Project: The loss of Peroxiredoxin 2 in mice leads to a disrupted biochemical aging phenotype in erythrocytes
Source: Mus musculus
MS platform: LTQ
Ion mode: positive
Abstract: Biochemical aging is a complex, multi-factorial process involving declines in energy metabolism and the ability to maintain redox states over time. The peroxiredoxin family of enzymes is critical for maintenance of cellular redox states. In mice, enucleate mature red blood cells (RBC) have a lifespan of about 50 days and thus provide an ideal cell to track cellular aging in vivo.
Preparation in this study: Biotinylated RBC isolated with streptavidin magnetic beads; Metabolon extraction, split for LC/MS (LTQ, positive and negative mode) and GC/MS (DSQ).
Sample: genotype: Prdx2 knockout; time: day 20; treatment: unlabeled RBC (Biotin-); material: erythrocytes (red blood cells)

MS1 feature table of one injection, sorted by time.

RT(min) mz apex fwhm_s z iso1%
2.68 410.1 6.7e3 4 - -
2.68 248.1 6.7e3 6 - -
2.69 121.2 3.1e4 5 - -
2.69 148.2 1.9e4 6 - -
2.69 190.1 1.7e4 6 - -
2.69 162.1 1.6e4 6 - -
2.69 295.1 1.0e4 5 - -
2.69 327.1 8.6e3 2 - -
2.69 164.0 3.3e4 6 - -
2.69 258.1 1.8e4 3 - -
2.69 177.0 1.7e4 6 - -
2.69 191.1 1.6e4 6 - -
2.69 363.1 9.0e3 6 - -
2.69 259.1 6.8e3 3 - -
2.70 165.0 2.5e4 6 - -
2.70 194.1 2.2e4 6 - -
2.70 117.2 1.0e4 6 - -
2.70 250.1 8.6e3 5 - -
2.70 122.2 8.4e3 5 - -
2.70 247.1 7.0e3 5 - -
2.71 372.1 1.6e4 5 1 22
2.71 236.1 9.5e3 4 - -
2.72 209.1 3.2e4 3 - -
2.72 411.4 1.5e4 18 - -
2.72 156.2 2.5e4 3 - -
2.72 654.0 1.9e4 2 - -
2.73 383.6 3.1e4 2 - -
2.73 386.0 2.0e4 2 - -
2.73 595.9 1.9e4 4 - -
2.73 498.7 1.7e4 2 - -
2.73 343.8 1.6e4 2 - -
2.73 348.0 1.4e4 3 - -
2.73 589.4 9.7e3 4 - -
2.73 444.1 7.4e3 4 - -
2.73 308.0 2.6e4 2 - -
2.73 655.8 1.7e4 2 - -
2.73 367.7 1.6e4 3 - -
2.73 262.0 1.6e4 3 - -
2.73 385.3 1.5e4 4 - -
2.73 296.1 1.5e4 3 - -
